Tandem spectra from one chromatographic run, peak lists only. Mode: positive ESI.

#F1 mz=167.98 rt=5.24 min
84.9601  1.000; 102.9705  0.176; 116.9661  0.086; 120.9809  0.056; 124.0869  0.186; 125.9863  0.058; 139.9818  0.087; 143.9964  0.069; 166.0972  0.082; 167.9767  0.193.

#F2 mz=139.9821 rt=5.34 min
56.9655  0.156; 80.9455  0.203; 95.0859  0.061; 98.9558  0.087; 98.9844  0.107; 114.9710  0.048; 115.9700  0.093; 116.9661  1.000; 117.9662  0.078; 139.9818  0.764.

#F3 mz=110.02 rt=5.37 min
56.9655  0.329; 70.0131  0.054; 77.9992  0.054; 79.0183  0.528; 86.0068  0.054; 87.0044  1.000; 88.0046  0.098; 88.0235  0.410; 96.0096  0.126; 97.0098  0.090.

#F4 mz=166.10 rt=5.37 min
84.9601  1.000; 89.0602  0.048; 102.9705  0.185; 120.9809  0.050; 124.0869  0.307; 125.9862  0.053; 141.9784  0.055; 143.9965  0.080; 164.0928  0.226; 166.0972  0.136.

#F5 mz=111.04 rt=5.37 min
56.9655  0.380; 70.0132  0.081; 77.9992  0.062; 79.0183  0.533; 87.0044  1.000; 88.0046  0.093; 88.0235  0.419; 96.0096  0.137; 97.0098  0.083; 98.0075  0.045.

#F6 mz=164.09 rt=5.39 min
80.9454  0.076; 84.9602  0.024; 98.9558  0.022; 116.9662  0.133; 117.9663  0.012; 124.0870  0.052; 139.9819  0.376; 140.9818  0.040; 141.9784  0.043; 164.0928  1.000.

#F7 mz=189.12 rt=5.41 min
84.9602  0.036; 86.0968  1.000; 87.1000  0.055; 116.9662  0.055; 139.9819  0.145; 165.9814  0.063; 166.9804  0.067; 167.0550  0.068; 167.9766  0.424.

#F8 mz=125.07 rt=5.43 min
56.9655  0.084; 79.0183  0.053; 81.0704  0.047; 84.9601  1.000; 88.0235  0.046; 90.0199  0.040; 95.0495  0.048; 102.9704  0.153; 120.9807  0.065; 125.0708  0.505.

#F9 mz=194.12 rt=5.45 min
89.0600  0.109; 135.0439  0.222; 141.9698  0.309; 142.9777  0.150; 149.0117  0.199; 155.0810  0.148; 169.9731  0.139; 170.9726  0.821; 172.9520  0.159; 194.1170  1.000.

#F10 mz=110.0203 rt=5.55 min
56.9655  0.341; 67.0550  0.039; 79.0183  0.502; 86.0068  0.045; 87.0044  1.000; 88.0045  0.078; 88.0235  0.480; 96.0096  0.167; 97.0098  0.079; 97.0287  0.047.

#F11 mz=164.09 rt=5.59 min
80.9455  0.076; 84.9601  0.042; 98.9557  0.035; 116.9662  0.247; 124.0869  0.099; 138.9858  0.038; 139.9819  1.000; 140.9818  0.099; 141.9783  0.126; 164.0927  0.348.

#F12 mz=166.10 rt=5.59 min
84.9601  1.000; 102.9705  0.153; 120.9807  0.048; 124.0869  0.280; 125.9863  0.061; 139.9820  0.042; 141.9783  0.048; 143.9964  0.075; 164.0928  0.088; 166.0971  0.128.

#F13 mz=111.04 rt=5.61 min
56.9655  0.361; 67.0548  0.045; 70.0131  0.052; 79.0183  0.525; 87.0044  1.000; 88.0046  0.108; 88.0235  0.444; 96.0095  0.201; 97.0097  0.086; 98.0077  0.050.

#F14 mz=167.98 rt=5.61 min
84.9601  1.000; 102.9705  0.188; 116.9662  0.096; 120.9809  0.069; 124.0868  0.199; 125.9861  0.056; 139.9818  0.080; 143.9964  0.078; 166.0970  0.077; 167.9767  0.185.

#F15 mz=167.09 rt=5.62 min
84.9601  1.000; 102.9704  0.202; 116.9662  0.082; 120.9808  0.074; 124.0869  0.283; 125.9862  0.053; 139.9818  0.085; 143.9964  0.081; 144.9605  0.041; 167.0923  0.333.

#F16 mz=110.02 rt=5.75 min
56.9655  0.284; 77.9991  0.037; 79.0183  0.371; 86.0068  0.054; 87.0044  1.000; 88.0046  0.059; 88.0235  0.400; 96.0096  0.211; 97.0098  0.094; 97.0285  0.032.

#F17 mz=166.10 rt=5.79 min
84.9601  1.000; 102.9705  0.197; 116.9663  0.039; 120.9808  0.061; 124.0869  0.360; 125.9862  0.063; 139.9818  0.052; 141.9785  0.064; 143.9966  0.087; 166.0971  0.161.

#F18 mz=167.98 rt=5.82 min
84.9601  1.000; 102.9705  0.181; 116.9662  0.094; 120.9809  0.061; 124.0869  0.207; 125.9861  0.051; 139.9820  0.087; 143.9966  0.075; 166.0971  0.080; 167.9767  0.201.

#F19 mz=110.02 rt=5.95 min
56.9655  0.329; 70.0131  0.053; 77.9991  0.041; 79.0183  0.369; 86.0068  0.037; 87.0044  1.000; 88.0047  0.094; 88.0235  0.398; 96.0097  0.159; 97.0098  0.089.

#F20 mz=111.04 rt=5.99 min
56.9655  0.367; 70.0131  0.058; 77.9991  0.066; 79.0183  0.588; 87.0044  1.000; 88.0047  0.094; 88.0235  0.440; 96.0096  0.124; 97.0098  0.100; 98.0075  0.041.

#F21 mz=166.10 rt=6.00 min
84.9601  1.000; 102.9705  0.163; 116.9662  0.040; 120.9809  0.049; 124.0869  0.305; 125.9861  0.059; 139.9820  0.045; 141.9783  0.058; 143.9965  0.082; 166.0972  0.127.

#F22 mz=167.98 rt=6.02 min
84.9601  1.000; 102.9705  0.199; 116.9662  0.098; 120.9808  0.076; 124.0869  0.204; 125.9862  0.056; 139.9819  0.091; 143.9965  0.084; 166.0970  0.073; 167.9767  0.194.

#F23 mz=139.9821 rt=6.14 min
56.9655  0.108; 80.9455  0.205; 95.0859  0.073; 98.9559  0.074; 98.9844  0.092; 112.0395  0.046; 115.9702  0.082; 116.9662  1.000; 117.9661  0.075; 139.9819  0.720.

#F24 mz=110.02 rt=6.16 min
56.9655  0.296; 70.0131  0.062; 77.9991  0.053; 79.0183  0.477; 86.0067  0.049; 87.0044  1.000; 88.0045  0.076; 88.0236  0.412; 96.0096  0.144; 97.0098  0.071.

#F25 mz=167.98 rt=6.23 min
84.9601  1.000; 102.9705  0.214; 116.9663  0.102; 120.9808  0.079; 124.0869  0.212; 125.9862  0.050; 139.9819  0.094; 143.9965  0.083; 166.0971  0.089; 167.9767  0.206.

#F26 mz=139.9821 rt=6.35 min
56.9655  0.113; 80.9455  0.172; 95.0859  0.065; 98.9559  0.072; 98.9844  0.086; 114.9710  0.049; 115.9701  0.084; 116.9662  1.000; 117.9660  0.077; 139.9818  0.756.

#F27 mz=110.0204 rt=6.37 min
56.9655  0.318; 67.0549  0.041; 70.0132  0.053; 79.0183  0.542; 86.0068  0.055; 87.0044  1.000; 88.0046  0.126; 88.0235  0.378; 96.0097  0.123; 97.0099  0.092.

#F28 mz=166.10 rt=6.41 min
84.9601  1.000; 102.9705  0.182; 116.9662  0.048; 120.9809  0.063; 124.0869  0.311; 125.9861  0.064; 139.9819  0.059; 141.9784  0.062; 143.9964  0.092; 166.0972  0.131.

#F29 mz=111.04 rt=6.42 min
56.9655  0.346; 70.0131  0.063; 79.0183  0.509; 87.0044  1.000; 88.0046  0.088; 88.0235  0.473; 89.0022  0.058; 96.0096  0.177; 97.0097  0.098; 98.0076  0.052.

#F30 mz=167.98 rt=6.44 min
84.9601  1.000; 102.9705  0.264; 116.9661  0.106; 120.9808  0.117; 124.0869  0.223; 139.9819  0.102; 143.9966  0.092; 144.9606  0.050; 166.0973  0.088; 167.9767  0.218.

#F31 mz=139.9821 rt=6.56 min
56.9655  0.133; 80.9455  0.199; 95.0859  0.054; 98.9557  0.071; 98.9843  0.098; 114.9710  0.051; 115.9701  0.098; 116.9662  1.000; 117.9661  0.079; 139.9818  0.723.

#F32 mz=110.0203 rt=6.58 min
56.9655  0.317; 70.0131  0.053; 77.9992  0.060; 79.0183  0.513; 86.0069  0.053; 87.0044  1.000; 88.0046  0.087; 88.0235  0.385; 96.0096  0.121; 97.0097  0.087.

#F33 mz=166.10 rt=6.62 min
84.9601  1.000; 102.9705  0.180; 116.9662  0.051; 120.9807  0.056; 124.0869  0.303; 125.9861  0.054; 139.9819  0.049; 141.9785  0.065; 143.9965  0.091; 166.0972  0.142.

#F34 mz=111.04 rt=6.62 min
56.9655  0.351; 70.0130  0.067; 79.0183  0.514; 87.0044  1.000; 88.0048  0.076; 88.0235  0.522; 96.0097  0.169; 97.0098  0.086; 97.0283  0.045; 98.0076  0.043.

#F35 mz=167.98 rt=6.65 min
84.9601  1.000; 102.9705  0.187; 116.9663  0.095; 120.9810  0.054; 124.0869  0.215; 125.9860  0.049; 139.9818  0.102; 143.9964  0.071; 166.0969  0.083; 167.9768  0.217.

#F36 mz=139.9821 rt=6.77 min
56.9655  0.111; 80.9455  0.206; 95.0861  0.053; 98.9558  0.085; 98.9844  0.095; 114.9711  0.048; 115.9700  0.085; 116.9662  1.000; 117.9660  0.074; 139.9819  0.711.

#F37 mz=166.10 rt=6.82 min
84.9601  1.000; 102.9705  0.167; 116.9662  0.051; 120.9808  0.058; 124.0869  0.328; 125.9862  0.063; 139.9818  0.065; 141.9785  0.076; 143.9965  0.091; 166.0970  0.142.

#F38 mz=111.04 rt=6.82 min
56.9655  0.359; 70.0132  0.045; 79.0183  0.581; 87.0044  1.000; 88.0046  0.096; 88.0235  0.485; 96.0096  0.152; 97.0098  0.094; 97.0286  0.042; 98.0075  0.040.

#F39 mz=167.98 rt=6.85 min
84.9601  1.000; 102.9705  0.191; 116.9662  0.120; 120.9808  0.066; 124.0868  0.200; 139.9818  0.105; 143.9964  0.070; 144.9604  0.048; 166.0970  0.084; 167.9766  0.232.

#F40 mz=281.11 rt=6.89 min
120.0808  0.360; 121.0841  0.038; 149.0230  1.000; 150.0263  0.175.

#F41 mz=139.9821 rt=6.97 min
56.9655  0.125; 80.9456  0.197; 95.0859  0.045; 98.9559  0.086; 98.9845  0.103; 114.9710  0.051; 115.9701  0.086; 116.9662  1.000; 117.9662  0.080; 139.9819  0.774.

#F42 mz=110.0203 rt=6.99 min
56.9655  0.286; 70.0132  0.054; 77.9993  0.047; 79.0184  0.463; 86.0068  0.052; 87.0045  1.000; 88.0046  0.083; 88.0235  0.368; 96.0097  0.153; 97.0099  0.104.

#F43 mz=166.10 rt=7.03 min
84.9601  1.000; 102.9705  0.187; 116.9662  0.059; 120.9809  0.058; 124.0869  0.372; 125.9861  0.057; 139.9820  0.053; 141.9786  0.076; 143.9966  0.093; 166.0971  0.165.

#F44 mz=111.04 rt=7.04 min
56.9655  0.375; 70.0130  0.054; 77.9992  0.051; 79.0183  0.585; 87.0044  1.000; 88.0046  0.106; 88.0235  0.456; 89.0023  0.044; 96.0097  0.126; 97.0098  0.110.

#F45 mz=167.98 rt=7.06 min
84.9601  1.000; 102.9705  0.193; 116.9663  0.120; 120.9809  0.062; 124.0869  0.239; 139.9820  0.122; 143.9966  0.088; 144.9605  0.067; 166.0971  0.089; 167.9767  0.253.

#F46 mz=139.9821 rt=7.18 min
56.9655  0.110; 80.9455  0.193; 95.0858  0.058; 98.9558  0.072; 98.9844  0.088; 114.9711  0.047; 115.9700  0.070; 116.9662  1.000; 117.9662  0.076; 139.9819  0.724.

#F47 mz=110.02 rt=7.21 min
56.9655  0.321; 67.0548  0.046; 79.0183  0.427; 86.0069  0.049; 87.0044  1.000; 88.0047  0.099; 88.0235  0.497; 96.0096  0.204; 97.0098  0.102; 97.0285  0.044.

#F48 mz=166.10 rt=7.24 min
84.9601  1.000; 102.9705  0.167; 116.9663  0.052; 120.9808  0.051; 124.0869  0.420; 125.9862  0.055; 139.9820  0.053; 141.9785  0.066; 143.9965  0.083; 166.0972  0.179.

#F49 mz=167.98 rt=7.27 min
84.9601  1.000; 102.9704  0.184; 116.9661  0.113; 124.0869  0.296; 125.9861  0.055; 139.9818  0.098; 141.0656  0.067; 143.9965  0.069; 166.0972  0.117; 167.9766  0.240.

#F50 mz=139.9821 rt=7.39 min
56.9655  0.162; 80.9455  0.172; 95.0859  0.072; 98.9558  0.064; 98.9845  0.129; 114.9710  0.060; 115.9702  0.089; 116.9662  1.000; 117.9660  0.085; 139.9819  0.739.

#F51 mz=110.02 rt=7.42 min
56.9655  0.302; 67.0549  0.050; 77.9991  0.059; 79.0183  0.501; 86.0068  0.050; 87.0044  1.000; 88.0046  0.128; 88.0235  0.399; 96.0096  0.142; 97.0098  0.116.

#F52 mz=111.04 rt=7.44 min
56.9655  0.307; 77.9991  0.036; 79.0183  0.372; 87.0044  1.000; 88.0046  0.089; 88.0235  0.426; 96.0096  0.182; 97.0099  0.092; 97.0287  0.046; 98.0075  0.050.

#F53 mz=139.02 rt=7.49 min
56.9655  0.168; 80.9455  0.147; 81.0704  0.043; 95.0859  0.033; 98.9558  0.057; 98.9845  0.131; 114.9710  0.097; 115.9701  0.094; 116.9662  1.000.

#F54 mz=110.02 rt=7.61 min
56.9655  0.283; 70.0130  0.045; 77.9992  0.070; 79.0183  0.433; 86.0068  0.051; 87.0044  1.000; 88.0046  0.095; 88.0235  0.322; 96.0096  0.135; 97.0098  0.111.

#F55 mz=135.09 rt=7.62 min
59.0498  1.000; 60.0532  0.041; 88.0220  0.111; 91.0546  0.179; 107.0858  0.034; 118.0654  0.031; 135.0915  0.507.

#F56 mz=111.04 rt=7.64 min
56.9655  0.329; 70.0131  0.062; 77.9991  0.062; 79.0183  0.489; 87.0044  1.000; 88.0046  0.111; 88.0235  0.367; 96.0096  0.117; 97.0098  0.106; 98.0075  0.051.

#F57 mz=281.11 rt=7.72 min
122.0713  0.152; 123.0791  0.295; 149.0231  1.000; 150.0265  0.162; 165.0769  0.063; 281.1059  0.590.

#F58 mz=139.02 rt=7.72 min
56.9655  0.282; 80.9454  0.146; 81.0702  0.047; 95.0859  0.031; 98.9557  0.057; 98.9844  0.196; 114.9709  0.092; 115.9700  0.090; 116.9661  1.000; 122.0601  0.032.

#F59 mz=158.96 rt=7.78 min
55.9351  0.127; 106.9922  0.060; 107.9504  0.054; 113.9638  0.074; 125.0029  0.071; 128.9507  0.292; 135.9453  0.124; 146.9611  0.098; 153.9552  0.073; 157.0832  1.000.

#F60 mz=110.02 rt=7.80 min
56.9655  0.244; 67.0548  0.035; 79.0183  0.308; 86.0068  0.043; 87.0044  1.000; 88.0046  0.077; 88.0236  0.368; 96.0097  0.192; 97.0098  0.106; 97.0285  0.036.

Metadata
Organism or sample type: Nostoc punctiforme
Mass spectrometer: Q Exactive
Preparation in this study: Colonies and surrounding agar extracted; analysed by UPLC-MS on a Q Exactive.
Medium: BG11 agar (with nitrogen)
Strain: ATCC 29133 (PCC 73102)
Genotype: pks2 knockout
Extract: colony and surrounding agar
Study: Nostoc punctiforme ATCC 29133
